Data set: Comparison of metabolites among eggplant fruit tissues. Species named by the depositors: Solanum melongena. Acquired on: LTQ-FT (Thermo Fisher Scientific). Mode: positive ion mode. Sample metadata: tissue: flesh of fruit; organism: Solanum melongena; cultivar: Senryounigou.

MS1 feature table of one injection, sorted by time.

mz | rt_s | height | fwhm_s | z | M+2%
235.181 | 12 | 1.1e4 | 11 | - | -
235.181 | 59 | 1.0e4 | 37 | 1 | -
235.181 | 86 | 7.4e3 | 11 | - | -
235.180 | 123 | 5.9e3 | 57 | 1 | -
235.180 | 176 | 6.2e3 | 54 | - | -
235.181 | 199 | 4.5e3 | 13 | 1 | -
235.181 | 225 | 5.7e3 | 29 | - | -
235.180 | 255 | 5.5e3 | 33 | - | -
562.337 | 286 | 7.3e3 | 23 | 2 | -
197.040 | 291 | 5.7e3 | 13 | - | -
378.035 | 291 | 3.4e3 | 39 | - | -
266.016 | 293 | 6.3e3 | 13 | - | -
265.015 | 295 | 1.3e4 | 18 | 1 | -
192.061 | 295 | 4.6e3 | 17 | - | -
423.955 | 295 | 3.7e3 | 18 | - | -
197.041 | 296 | 9.1e3 | 17 | - | -
192.062 | 296 | 6.3e3 | 17 | - | -
241.999 | 296 | 4.2e3 | 12 | - | -
265.018 | 296 | 3.9e3 | 14 | - | -
1494.529 | 299 | 3.4e3 | 17 | - | -
810.417 | 314 | 5.5e3 | 22 | 1 | -
1101.702 | 314 | 4.4e3 | 17 | 1 | -
376.038 | 314 | 3.7e3 | 29 | - | -
235.181 | 322 | 3.4e3 | 25 | - | -
287.162 | 328 | 3.2e3 | 24 | - | -
1139.655 | 330 | 3.0e4 | 25 | 1 | 26
710.655 | 335 | 2.6e4 | 13 | 1 | 36
794.617 | 335 | 8.9e3 | 11 | - | -
878.578 | 335 | 7.8e3 | 11 | - | -
962.539 | 335 | 7.2e3 | 9 | - | -
458.770 | 337 | 2.1e4 | 13 | - | -
290.847 | 337 | 1.6e4 | 13 | - | -
374.809 | 337 | 1.5e4 | 13 | - | -
628.692 | 337 | 1.2e4 | 13 | - | -
626.693 | 337 | 1.2e4 | 13 | - | -
544.730 | 337 | 1.2e4 | 13 | - | -
542.731 | 337 | 1.1e4 | 13 | - | -
796.614 | 337 | 9.5e3 | 9 | - | -
460.768 | 337 | 9.4e3 | 13 | - | -
206.886 | 337 | 6.1e3 | 11 | - | -
376.807 | 337 | 5.3e3 | 13 | - | -
567.834 | 337 | 5.1e3 | 11 | - | -
292.845 | 337 | 5.0e3 | 13 | - | -
880.576 | 337 | 3.8e3 | 9 | - | -
1139.615 | 343 | 3.7e3 | 25 | - | -
1139.743 | 343 | 3.4e3 | 23 | - | -
147.077 | 352 | 1.3e4 | 11 | - | -
147.074 | 352 | 3.9e3 | 9 | - | -
293.146 | 354 | 9.8e4 | 9 | 1 | -
585.286 | 354 | 3.8e4 | 7 | - | -
293.149 | 354 | 2.4e4 | 9 | - | -
147.076 | 354 | 2.1e4 | 9 | - | -
147.076 | 354 | 1.9e4 | 11 | - | -
293.152 | 354 | 1.4e4 | 9 | - | -
293.140 | 354 | 1.4e4 | 9 | - | -
147.075 | 354 | 7.1e3 | 9 | - | -
147.078 | 356 | 4.0e3 | 7 | - | -
258.110 | 367 | 1.3e4 | 11 | - | -
490.177 | 367 | 6.9e3 | 11 | - | -
343.124 | 367 | 4.4e3 | 13 | - | -
376.038 | 367 | 3.2e3 | 11 | - | -
325.111 | 370 | 1.2e5 | 11 | - | -
667.230 | 370 | 4.1e3 | 15 | - | -
162.555 | 372 | 1.1e4 | 9 | - | -
363.069 | 372 | 5.2e3 | 11 | - | -
504.192 | 372 | 4.2e3 | 11 | - | -
525.123 | 372 | 3.4e3 | 13 | - | -
649.163 | 372 | 3.2e3 | 9 | - | -
325.113 | 374 | 3.0e5 | 13 | 1 | -
649.218 | 374 | 6.0e4 | 11 | 1 | 9
326.116 | 374 | 5.6e4 | 9 | - | -
325.106 | 374 | 5.0e4 | 11 | 1 | -
487.166 | 374 | 1.7e4 | 13 | 1 | -
649.235 | 374 | 1.0e4 | 11 | - | -
649.248 | 374 | 8.5e3 | 9 | - | -
342.139 | 374 | 8.3e3 | 11 | - | -
162.557 | 374 | 6.9e3 | 8 | - | -
162.555 | 374 | 6.6e3 | 11 | - | -
505.176 | 374 | 4.5e3 | 13 | - | -
162.552 | 374 | 4.4e3 | 11 | - | -
162.558 | 374 | 3.2e3 | 8 | - | -
162.555 | 376 | 1.2e4 | 8 | - | -
687.175 | 376 | 3.8e3 | 11 | - | -
705.184 | 376 | 3.3e3 | 15 | - | -
864.320 | 378 | 3.0e3 | 8 | - | -
543.132 | 378 | 3.0e3 | 27 | - | -
381.080 | 384 | 2.8e4 | 25 | - | -
1139.654 | 384 | 5.2e3 | 23 | 1 | -
235.181 | 384 | 3.8e3 | 36 | - | -
360.155 | 384 | 3.4e3 | 32 | - | -
702.266 | 387 | 1.9e4 | 23 | 1 | 7
360.150 | 387 | 1.8e4 | 23 | 1 | -
723.196 | 387 | 1.2e4 | 23 | 1 | -
1044.383 | 387 | 5.2e3 | 17 | 1 | -
522.203 | 389 | 4.6e3 | 9 | - | -
685.240 | 389 | 3.8e3 | 12 | - | -
1065.312 | 389 | 3.1e3 | 14 | - | -
264.071 | 392 | 4.6e3 | 10 | - | -
382.083 | 392 | 3.5e3 | 27 | - | -
360.141 | 392 | 3.3e3 | 21 | - | -
381.070 | 392 | 3.1e3 | 21 | - | -
458.187 | 394 | 1.7e4 | 15 | - | -
376.038 | 394 | 5.7e3 | 43 | - | -
381.085 | 394 | 4.0e3 | 23 | - | -
264.073 | 396 | 3.1e3 | 15 | - | -
624.198 | 404 | 4.1e3 | 10 | - | -
146.118 | 415 | 1.7e4 | 7 | - | -
621.189 | 415 | 1.5e4 | 7 | - | -
664.119 | 415 | 1.3e4 | 7 | - | -
332.562 | 415 | 8.0e3 | 9 | - | -
146.117 | 415 | 3.6e3 | 9 | - | -
638.217 | 417 | 5.5e3 | 9 | - | -
380.032 | 433 | 4.6e3 | 128 | - | -
230.990 | 438 | 3.3e3 | 20 | - | -
235.181 | 441 | 5.5e3 | 39 | 1 | -
1139.655 | 455 | 8.7e3 | 83 | 1 | 25
378.035 | 455 | 6.0e3 | 283 | 1 | -
235.181 | 473 | 4.4e3 | 40 | - | -
235.181 | 507 | 3.4e3 | 28 | - | -
235.181 | 538 | 4.2e3 | 47 | - | -
235.180 | 593 | 4.0e3 | 57 | - | -
235.180 | 631 | 4.2e3 | 58 | 1 | -
380.032 | 671 | 4.1e3 | 141 | - | -
235.180 | 686 | 4.4e3 | 38 | - | -
173.128 | 697 | 3.7e3 | 23 | - | -
522.380 | 697 | 3.0e3 | 17 | - | -
1232.797 | 700 | 3.3e3 | 17 | 1 | -
235.180 | 714 | 4.8e3 | 47 | 1 | -
380.032 | 714 | 4.4e3 | 40 | - | -
538.128 | 758 | 4.7e3 | 12 | - | -
391.285 | 764 | 3.0e3 | 123 | - | -
235.182 | 776 | 5.0e3 | 12 | - | -
1118.726 | 785 | 7.7e3 | 180 | - | -
631.199 | 803 | 3.0e3 | 12 | - | -
235.180 | 812 | 6.0e3 | 52 | - | -
422.144 | 818 | 3.0e3 | 17 | - | -
235.181 | 831 | 5.7e3 | 38 | - | -
380.032 | 839 | 4.9e3 | 127 | - | -
166.086 | 842 | 3.7e3 | 13 | - | -
166.086 | 842 | 3.6e3 | 13 | - | -
207.113 | 845 | 4.3e3 | 10 | - | -
235.180 | 861 | 6.2e3 | 31 | - | -
1119.729 | 861 | 4.7e3 | 256 | - | -
380.032 | 861 | 4.7e3 | 50 | - | -
220.118 | 864 | 3.2e3 | 11 | - | -
838.298 | 872 | 5.0e3 | 16 | 1 | -
462.107 | 880 | 1.1e4 | 12 | 1 | -
251.139 | 882 | 6.1e4 | 9 | 1 | -
251.134 | 882 | 1.5e4 | 12 | 1 | -
251.131 | 882 | 1.1e4 | 9 | 1 | -
252.142 | 882 | 8.5e3 | 12 | - | -
501.271 | 884 | 1.2e4 | 7 | - | -
251.132 | 884 | 9.2e3 | 12 | 1 | -
251.136 | 884 | 7.7e3 | 12 | 1 | -
251.143 | 884 | 6.6e3 | 12 | - | -
1139.654 | 884 | 6.2e3 | 44 | 1 | 31
251.145 | 884 | 4.1e3 | 12 | - | -
125.568 | 884 | 3.9e3 | 9 | - | -
251.141 | 886 | 2.3e4 | 12 | 1 | -
235.181 | 909 | 6.1e3 | 39 | - | -
354.118 | 932 | 9.5e3 | 11 | - | -
235.180 | 934 | 6.7e3 | 22 | - | -
660.171 | 937 | 8.4e4 | 13 | 1 | 3
660.186 | 937 | 1.1e4 | 16 | - | -
603.218 | 937 | 3.6e3 | 16 | - | -
330.078 | 937 | 3.5e3 | 10 | - | -
330.082 | 937 | 3.2e3 | 10 | - | -
660.158 | 939 | 6.9e3 | 13 | 1 | 30
444.141 | 948 | 5.3e3 | 11 | - | -
448.194 | 950 | 6.3e3 | 14 | - | -
380.032 | 953 | 5.6e3 | 133 | - | -
517.156 | 959 | 6.4e3 | 14 | 1 | -
448.172 | 961 | 1.2e4 | 11 | - | -
235.144 | 964 | 3.7e3 | 17 | - | -
205.097 | 978 | 5.6e3 | 14 | - | -
235.181 | 981 | 6.3e3 | 11 | - | -
604.222 | 983 | 3.8e3 | 22 | - | -
811.419 | 992 | 5.8e3 | 388 | - | -
603.218 | 994 | 9.5e3 | 22 | - | -
265.155 | 997 | 1.8e4 | 10 | - | -
265.157 | 997 | 3.0e3 | 10 | - | -
1012.252 | 999 | 3.6e3 | 11 | - | -
810.918 | 1005 | 1.2e4 | 632 | - | -
1118.725 | 1008 | 8.3e3 | 162 | - | -
810.416 | 1013 | 1.3e4 | 632 | - | -
1119.728 | 1019 | 5.5e3 | 160 | 1 | 12
610.284 | 1022 | 5.0e3 | 440 | - | -
603.218 | 1027 | 8.0e3 | 14 | 1 | -
235.182 | 1027 | 6.1e3 | 11 | - | -
1012.252 | 1033 | 5.2e3 | 11 | 1 | -
609.281 | 1036 | 2.3e4 | 634 | - | -
406.164 | 1044 | 3.4e3 | 31 | - | -
408.180 | 1044 | 3.1e3 | 8 | - | -
515.203 | 1049 | 5.1e3 | 7 | - | -
964.380 | 1049 | 3.1e3 | 27 | - | -
726.224 | 1051 | 4.7e4 | 20 | 1 | -
372.129 | 1051 | 2.3e4 | 22 | - | -
177.549 | 1051 | 1.5e4 | 9 | 2 | -
380.032 | 1051 | 7.7e3 | 23 | - | -
372.120 | 1051 | 3.2e3 | 20 | 1 | -
